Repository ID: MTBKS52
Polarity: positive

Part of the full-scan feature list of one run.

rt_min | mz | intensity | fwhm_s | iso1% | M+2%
0.06 | 142.960 | 1.3e1 | 3 | - | -
0.09 | 111.977 | 1.6e1 | 6 | - | -
0.12 | 142.968 | 1.6e1 | 4 | - | -
0.14 | 143.965 | 2.3e1 | 7 | - | -
0.14 | 107.953 | 1.2e1 | 3 | - | -
0.16 | 115.966 | 1.1e1 | 7 | - | -
0.19 | 241.886 | 1.9e1 | 3 | - | -
0.19 | 118.944 | 1.2e1 | 11 | - | -
0.21 | 114.971 | 1.3e1 | 7 | - | -
0.24 | 139.965 | 1.2e1 | 3 | - | -
0.30 | 117.935 | 2.1e1 | 10 | - | -
0.32 | 118.941 | 1.3e1 | 3 | - | -
0.33 | 143.961 | 2.9e1 | 23 | - | -
0.33 | 139.965 | 1.7e1 | 2 | - | -
0.33 | 114.967 | 1.6e1 | 5 | - | -
0.35 | 115.968 | 1.1e1 | 5 | - | -
0.36 | 145.931 | 2.5e1 | 4 | - | -
0.37 | 142.963 | 1.4e1 | 3 | - | -
0.39 | 139.966 | 1.5e1 | 6 | - | -
0.39 | 112.954 | 1.2e1 | 4 | - | -
0.40 | 135.947 | 1.6e1 | 16 | - | -
0.43 | 117.934 | 3.0e1 | 13 | - | -
0.43 | 140.999 | 1.0e1 | 5 | - | -
0.44 | 114.971 | 1.5e1 | 5 | - | -
0.44 | 107.953 | 1.5e1 | 20 | - | -
0.45 | 118.941 | 1.6e1 | 11 | - | -
0.47 | 186.963 | 2.6e1 | 9 | - | -
0.47 | 241.890 | 1.6e1 | 4 | - | -
0.48 | 145.931 | 2.7e1 | 3 | - | -
0.48 | 118.947 | 1.3e1 | 5 | - | -
0.50 | 135.944 | 1.7e1 | 6 | - | -
0.51 | 128.952 | 4.5e1 | 22 | - | -
0.52 | 142.964 | 1.7e1 | 7 | - | -
0.52 | 112.957 | 1.1e1 | 4 | - | -
0.56 | 112.960 | 1.4e1 | 2 | - | -
0.57 | 159.968 | 1.4e1 | 4 | - | -
0.58 | 145.934 | 3.3e1 | 3 | - | -
0.59 | 186.960 | 2.7e1 | 10 | - | -
0.59 | 135.949 | 1.8e1 | 8 | - | -
0.63 | 112.955 | 1.1e1 | 4 | - | -
0.63 | 117.937 | 2.9e1 | 12 | - | -
0.63 | 142.967 | 1.3e1 | 5 | - | -
0.67 | 118.943 | 1.5e1 | 6 | - | -
0.67 | 101.967 | 9.5e0 | 2 | - | -
0.69 | 146.167 | 5.0e1 | 5 | - | -
0.70 | 610.888 | 5.0e1 | 3 | - | -
0.70 | 298.946 | 3.6e1 | 4 | - | -
0.70 | 116.988 | 2.7e1 | 3 | - | -
0.70 | 152.041 | 2.6e1 | 4 | - | -
0.70 | 129.140 | 1.8e1 | 4 | - | -
0.71 | 556.858 | 5.2e1 | 3 | - | -
0.71 | 411.918 | 4.9e1 | 2 | - | -
0.71 | 528.881 | 4.7e1 | 4 | - | -
0.71 | 123.042 | 4.5e1 | 4 | - | -
0.71 | 645.843 | 4.0e1 | 3 | - | -
0.71 | 700.792 | 3.9e1 | 4 | - | -
0.71 | 900.786 | 3.6e1 | 3 | - | -
0.71 | 498.905 | 3.6e1 | 3 | - | -
0.71 | 497.906 | 3.3e1 | 2 | - | -
0.71 | 115.990 | 3.2e1 | 3 | - | -
0.71 | 242.002 | 3.0e1 | 3 | - | -
0.71 | 784.826 | 2.7e1 | 5 | - | -
0.71 | 758.823 | 2.5e1 | 2 | - | -
0.71 | 130.017 | 2.4e1 | 4 | - | -
0.71 | 297.947 | 2.3e1 | 4 | - | -
0.71 | 110.681 | 1.9e1 | 3 | - | -
0.71 | 760.813 | 1.8e1 | 2 | - | -
0.71 | 308.890 | 1.7e1 | 4 | - | -
0.71 | 788.780 | 1.6e1 | 4 | - | -
0.71 | 118.946 | 1.5e1 | 10 | - | -
0.72 | 613.875 | 4.7e1 | 3 | - | -
0.72 | 555.854 | 4.6e1 | 4 | - | -
0.72 | 232.924 | 4.4e1 | 3 | - | -
0.72 | 105.006 | 3.9e1 | 4 | - | -
0.72 | 133.000 | 3.9e1 | 4 | - | -
0.72 | 754.851 | 3.7e1 | 2 | - | -
0.72 | 476.783 | 3.1e1 | 3 | - | -
0.72 | 110.318 | 1.9e1 | 3 | - | -
0.72 | 113.013 | 1.6e1 | 4 | - | -
0.72 | 698.858 | 1.4e1 | 3 | - | -
0.73 | 701.788 | 5.3e1 | 3 | - | -
0.73 | 296.944 | 5.3e1 | 4 | - | -
0.73 | 481.855 | 3.5e1 | 3 | - | -
0.73 | 482.851 | 3.3e1 | 3 | - | -
0.73 | 245.864 | 2.7e1 | 3 | - | -
0.73 | 705.770 | 1.4e1 | 4 | - | -
0.73 | 127.025 | 1.0e1 | 3 | - | -
0.74 | 513.820 | 2.2e1 | 3 | - | -
0.74 | 616.838 | 1.9e1 | 3 | - | -
0.74 | 105.966 | 1.3e1 | 4 | - | -
0.85 | 120.068 | 4.2e1 | 3 | - | -
0.85 | 336.948 | 3.3e1 | 3 | - | -
0.85 | 598.132 | 2.1e1 | 3 | - | -
0.85 | 494.835 | 2.0e1 | 4 | - | -
0.86 | 298.990 | 3.7e1 | 4 | - | -
0.86 | 285.012 | 3.3e1 | 4 | - | -
0.90 | 591.043 | 4.2e1 | 3 | - | -
0.90 | 166.915 | 2.9e1 | 5 | - | -
0.90 | 475.835 | 1.6e1 | 2 | - | -
0.94 | 541.134 | 5.1e1 | 3 | - | -
0.94 | 175.113 | 3.7e1 | 3 | - | -
0.94 | 204.089 | 3.6e1 | 3 | - | -
0.94 | 115.040 | 3.5e1 | 4 | - | -
0.95 | 645.160 | 4.1e1 | 3 | - | -
0.95 | 775.133 | 2.9e1 | 3 | - | -
0.96 | 519.011 | 4.5e1 | 5 | - | -
0.96 | 897.059 | 3.2e1 | 4 | - | -
0.96 | 499.118 | 3.2e1 | 3 | - | -
0.96 | 457.011 | 3.0e1 | 4 | - | -
0.97 | 210.945 | 3.4e1 | 4 | - | -
1.00 | 174.895 | 3.6e1 | 7 | - | -
1.01 | 738.167 | 1.6e1 | 5 | - | -
1.01 | 222.945 | 2.5e1 | 4 | - | -
1.01 | 592.996 | 2.4e1 | 4 | - | -
1.02 | 495.022 | 2.6e1 | 8 | - | -
1.02 | 565.065 | 1.4e1 | 3 | - | -
1.02 | 249.034 | 1.1e1 | 4 | - | -
1.02 | 690.873 | 1.1e1 | 5 | - | -
1.04 | 222.939 | 2.1e1 | 3 | - | -
1.04 | 314.974 | 2.1e1 | 4 | - | -
1.05 | 210.949 | 3.1e1 | 3 | - | -
1.05 | 105.113 | 1.5e1 | 10 | - | -
1.06 | 501.046 | 2.1e1 | 4 | - | -
1.07 | 495.015 | 2.9e1 | 6 | - | -
1.07 | 476.164 | 1.4e1 | 4 | - | -
1.07 | 145.054 | 1.1e1 | 3 | - | -
1.08 | 455.097 | 1.7e1 | 4 | - | -
1.08 | 184.072 | 1.2e1 | 7 | - | -
1.09 | 157.014 | 3.2e1 | 6 | - | -
1.09 | 134.044 | 2.4e1 | 5 | - | -
1.10 | 384.083 | 1.2e1 | 3 | - | -
1.10 | 435.024 | 1.1e1 | 4 | - | -
1.12 | 115.043 | 1.7e1 | 6 | - | -
1.12 | 141.963 | 1.6e1 | 6 | - | -
1.12 | 433.025 | 1.2e1 | 3 | - | -
1.12 | 333.961 | 1.1e1 | 3 | - | -
1.12 | 116.073 | 1.0e1 | 8 | - | -
1.13 | 322.976 | 2.6e1 | 3 | - | -
1.13 | 321.961 | 2.5e1 | 5 | - | -
1.13 | 205.952 | 2.4e1 | 9 | - | -
1.13 | 113.026 | 1.6e1 | 3 | - | -
1.13 | 291.019 | 1.2e1 | 4 | - | -
1.14 | 247.046 | 4.9e1 | 13 | - | -
1.14 | 280.948 | 2.3e1 | 6 | - | -
1.14 | 321.966 | 2.2e1 | 4 | - | -
1.14 | 244.991 | 1.9e1 | 10 | - | -
1.15 | 275.991 | 2.4e1 | 4 | - | -
1.16 | 147.078 | 4.0e1 | 9 | - | -
1.16 | 227.016 | 2.1e1 | 10 | - | -
1.16 | 158.962 | 1.2e1 | 7 | - | -
1.16 | 115.038 | 1.2e1 | 4 | - | -
1.17 | 169.015 | 3.3e1 | 9 | - | -
1.17 | 125.023 | 1.0e1 | 5 | - | -
1.18 | 157.016 | 2.2e1 | 4 | - | -
1.18 | 177.958 | 1.1e1 | 5 | - | -
1.18 | 383.080 | 3.0e1 | 3 | - | -
1.18 | 143.033 | 1.6e1 | 4 | - | -
1.19 | 113.965 | 2.6e1 | 20 | - | -
1.19 | 243.994 | 1.4e1 | 3 | - | -
1.19 | 113.025 | 1.1e1 | 4 | - | -
1.20 | 130.967 | 1.9e1 | 5 | - | -
1.20 | 141.012 | 9.7e0 | 3 | - | -
1.21 | 400.958 | 1.3e1 | 5 | - | -
1.23 | 141.960 | 3.4e1 | 9 | - | -
1.23 | 363.003 | 3.0e1 | 5 | - | -
1.23 | 189.042 | 1.3e1 | 7 | - | -
1.23 | 325.042 | 3.5e1 | 4 | - | -
1.23 | 143.959 | 1.0e1 | 8 | - | -
1.24 | 306.004 | 1.4e1 | 4 | - | -
1.25 | 130.970 | 1.5e1 | 4 | - | -
1.28 | 396.041 | 1.9e1 | 6 | - | -
1.28 | 169.018 | 1.8e1 | 5 | - | -
1.29 | 128.953 | 2.7e1 | 14 | - | -
1.30 | 157.020 | 1.9e1 | 3 | - | -
1.30 | 128.070 | 1.0e1 | 4 | - | -
1.31 | 101.024 | 1.7e1 | 4 | - | -
1.31 | 138.056 | 1.2e1 | 10 | - | -
1.32 | 127.038 | 1.6e1 | 6 | - | -
1.33 | 136.063 | 5.1e1 | 4 | - | -
1.33 | 147.080 | 2.3e1 | 13 | - | -
1.33 | 189.044 | 2.0e1 | 11 | - | -
1.33 | 130.087 | 1.6e1 | 2 | - | -
1.34 | 124.038 | 2.3e1 | 3 | - | -
1.34 | 382.090 | 2.0e1 | 3 | - | -
1.35 | 113.963 | 2.7e1 | 5 | - | -
1.35 | 130.968 | 2.2e1 | 7 | - | -
1.37 | 143.959 | 1.6e1 | 7 | - | -
1.40 | 269.969 | 1.7e1 | 3 | - | -
1.40 | 157.012 | 2.5e1 | 4 | - | -
1.41 | 277.030 | 4.5e1 | 4 | - | -
1.41 | 273.945 | 1.7e1 | 5 | - | -
1.41 | 101.025 | 1.3e1 | 3 | - | -
1.42 | 189.038 | 1.9e1 | 5 | - | -
1.42 | 290.135 | 1.3e1 | 4 | - | -
1.43 | 365.104 | 1.9e1 | 6 | - | -
1.43 | 307.031 | 1.5e1 | 4 | - | -
1.44 | 261.063 | 3.3e1 | 5 | - | -
1.45 | 104.053 | 3.1e1 | 6 | - | -
1.45 | 419.962 | 2.3e1 | 5 | - | -
1.45 | 453.968 | 1.4e1 | 3 | - | -
